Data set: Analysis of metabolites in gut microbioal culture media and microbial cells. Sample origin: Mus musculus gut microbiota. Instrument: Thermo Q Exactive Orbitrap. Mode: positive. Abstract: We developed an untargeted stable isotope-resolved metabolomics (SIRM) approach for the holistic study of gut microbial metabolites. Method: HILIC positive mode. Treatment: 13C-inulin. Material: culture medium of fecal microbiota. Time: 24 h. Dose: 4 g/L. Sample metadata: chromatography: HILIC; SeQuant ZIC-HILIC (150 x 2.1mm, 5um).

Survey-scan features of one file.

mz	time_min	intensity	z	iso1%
439.255	2.23	9.1e5	-	-
356.181	2.23	9.1e5	-	-
147.117	2.23	9.0e5	-	-
225.148	2.23	8.8e5	-	-
169.122	2.23	8.7e5	-	-
151.112	2.23	8.4e5	-	-
137.060	2.23	8.4e5	-	-
183.138	2.23	8.4e5	-	-
221.154	2.23	8.3e5	-	-
229.143	2.23	8.2e5	-	-
191.143	2.23	7.9e5	-	-
191.107	2.23	7.8e5	-	-
95.086	2.23	7.7e5	-	-
237.148	2.23	7.6e5	-	-
139.075	2.23	7.4e5	-	-
209.117	2.23	7.3e5	-	-
163.112	2.23	7.2e5	-	-
113.097	2.23	7.1e5	-	-
241.144	2.23	7.1e5	-	-
253.143	2.23	7.0e5	-	-
85.065	2.23	6.5e5	-	-
411.361	2.23	6.4e5	-	-
293.186	2.26	5.3e6	-	-
254.079	2.26	5.0e6	-	-
256.085	2.26	4.9e6	-	-
119.086	2.26	4.7e6	-	-
252.072	2.26	4.3e6	-	-
135.080	2.26	4.0e6	-	-
190.135	2.26	4.0e6	-	-
272.035	2.26	3.6e6	-	-
166.086	2.26	3.2e6	-	-
453.320	2.26	2.6e6	-	-
148.070	2.26	2.4e6	-	-
251.185	2.26	2.4e6	-	-
287.150	2.26	2.4e6	1	28
635.338	2.26	2.3e6	-	-
224.128	2.26	2.0e6	-	-
146.063	2.26	2.0e6	-	-
191.138	2.26	2.0e6	-	-
451.313	2.26	1.7e6	-	-
321.180	2.26	1.7e6	-	-
322.176	2.26	1.6e6	-	-
143.107	2.26	1.5e6	-	-
235.169	2.26	1.5e6	-	-
183.101	2.26	1.3e6	-	-
607.380	2.26	1.2e6	-	-
385.244	2.26	9.1e5	-	-
267.159	2.26	7.8e5	-	-
609.326	2.26	6.8e5	-	-
328.223	2.28	5.2e6	-	-
231.170	2.28	4.0e6	-	-
534.291	2.28	2.4e6	-	-
302.196	2.28	1.6e6	-	-
432.279	2.28	1.4e6	-	-
416.268	2.28	1.1e6	-	-
360.687	2.31	6.8e6	2	43
326.207	2.31	6.6e6	-	-
263.139	2.31	5.3e6	-	-
316.186	2.31	4.7e6	-	-
188.128	2.31	4.4e6	-	-
291.147	2.31	4.4e6	-	-
213.123	2.31	4.0e6	-	-
239.149	2.31	3.9e6	-	-
431.169	2.31	3.5e6	-	-
412.236	2.31	3.4e6	-	-
445.258	2.31	3.4e6	-	-
360.203	2.31	3.3e6	-	-
274.113	2.31	3.2e6	-	-
413.250	2.31	3.1e6	-	-
440.249	2.31	3.0e6	-	-
253.166	2.31	3.0e6	-	-
397.219	2.31	3.0e6	-	-
343.197	2.31	2.8e6	-	-
358.197	2.31	2.7e6	-	-
343.295	2.31	2.5e6	-	-
314.171	2.31	2.4e6	-	-
257.149	2.31	2.4e6	-	-
240.063	2.31	2.4e6	-	-
578.281	2.31	2.3e6	-	-
369.200	2.31	2.2e6	-	-
292.150	2.31	2.2e6	-	-
300.155	2.31	2.2e6	-	-
720.365	2.31	2.1e6	-	-
358.176	2.31	2.0e6	-	-
86.097	2.31	1.9e6	-	-
316.177	2.31	1.8e6	-	-
500.234	2.31	1.8e6	-	-
313.070	2.31	1.8e6	-	-
142.026	2.31	1.8e6	-	-
180.087	2.31	1.7e6	-	-
210.112	2.31	1.7e6	-	-
441.234	2.31	1.7e6	-	-
302.116	2.31	1.7e6	-	-
272.106	2.31	1.7e6	-	-
286.139	2.31	1.6e6	-	-
245.149	2.31	1.6e6	-	-
312.191	2.31	1.6e6	-	-
388.254	2.31	1.6e6	-	-
290.144	2.31	1.5e6	-	-
571.271	2.31	1.4e6	-	-
328.186	2.31	1.4e6	-	-
401.249	2.31	1.4e6	-	-
331.190	2.31	1.3e6	-	-
357.213	2.31	1.3e6	-	-
251.114	2.31	1.2e6	-	-
447.226	2.31	1.1e6	-	-
208.097	2.31	1.0e6	-	-
142.123	2.31	1.0e6	-	-
411.261	2.31	9.6e5	-	-
292.193	2.31	9.4e5	-	-
442.315	2.31	8.8e5	-	-
367.234	2.31	8.6e5	-	-
374.243	2.31	8.5e5	-	-
184.097	2.31	8.2e5	-	-
268.128	2.31	8.2e5	-	-
275.159	2.31	7.4e5	-	-
348.203	2.31	7.1e5	-	-
330.202	2.31	7.0e5	-	-
329.181	2.33	6.8e6	-	-
279.190	2.33	6.7e6	-	-
227.102	2.33	6.1e6	-	-
360.191	2.33	6.1e6	-	-
301.251	2.33	5.2e6	-	-
243.134	2.33	5.0e6	-	-
292.131	2.33	4.7e6	-	-
174.112	2.33	4.1e6	-	-
165.068	2.33	4.1e6	-	-
183.113	2.33	4.0e6	-	-
300.176	2.33	4.0e6	-	-
120.039	2.33	3.6e6	-	-
164.065	2.33	3.6e6	-	-
162.058	2.33	3.6e6	-	-
219.134	2.33	3.5e6	-	-
260.052	2.33	3.4e6	-	-
286.176	2.33	3.3e6	-	-
281.098	2.33	3.2e6	-	-
401.202	2.33	3.2e6	-	-
275.106	2.33	3.1e6	-	-
272.160	2.33	3.0e6	-	-
196.097	2.33	3.0e6	-	-
226.047	2.33	3.0e6	-	-
258.019	2.33	2.8e6	-	-
176.119	2.33	2.7e6	-	-
229.118	2.33	2.4e6	-	-
128.107	2.33	2.4e6	-	-
204.123	2.33	2.4e6	-	-
269.161	2.33	2.4e6	-	-
195.123	2.33	2.2e6	-	-
233.149	2.33	2.2e6	-	-
276.162	2.33	2.0e6	-	-
178.081	2.33	2.0e6	-	-
392.148	2.33	1.9e6	-	-
294.172	2.33	1.9e6	-	-
224.041	2.33	1.7e6	-	-
189.123	2.33	1.7e6	-	-
203.139	2.33	1.7e6	-	-
271.096	2.33	1.7e6	-	-
256.013	2.33	1.7e6	-	-
270.181	2.33	1.7e6	-	-
346.187	2.33	1.7e6	-	-
163.062	2.33	1.5e6	-	-
398.258	2.33	1.5e6	-	-
134.054	2.33	1.5e6	-	-
269.089	2.33	1.5e6	-	-
217.154	2.33	1.5e6	-	-
431.213	2.33	1.4e6	-	-
330.165	2.33	1.4e6	-	-
279.134	2.33	1.4e6	-	-
267.083	2.33	1.3e6	-	-
344.181	2.33	1.2e6	-	-
272.124	2.33	1.2e6	-	-
231.134	2.33	1.2e6	-	-
194.067	2.33	1.2e6	-	-
130.114	2.33	1.2e6	-	-
292.024	2.33	1.2e6	-	-
156.102	2.33	1.2e6	-	-
170.117	2.33	1.1e6	-	-
246.144	2.33	1.1e6	-	-
167.081	2.33	1.1e6	-	-
206.085	2.33	1.1e6	-	-
254.150	2.33	1.0e6	-	-
186.112	2.33	9.6e5	-	-
255.134	2.33	9.5e5	-	-
190.053	2.33	9.2e5	-	-
217.064	2.33	9.1e5	-	-
258.144	2.33	9.0e5	-	-
241.118	2.33	8.8e5	-	-
281.149	2.33	8.6e5	-	-
218.139	2.33	8.4e5	-	-
240.134	2.33	8.1e5	-	-
250.165	2.33	7.9e5	-	-
291.127	2.33	7.8e5	-	-
131.118	2.33	7.5e5	-	-
194.103	2.33	7.4e5	-	-
198.112	2.33	7.4e5	-	-
233.184	2.33	6.8e5	-	-
196.133	2.33	6.6e5	-	-
227.141	2.35	6.8e6	-	-
190.107	2.35	4.7e6	-	-
226.138	2.35	4.0e6	-	-
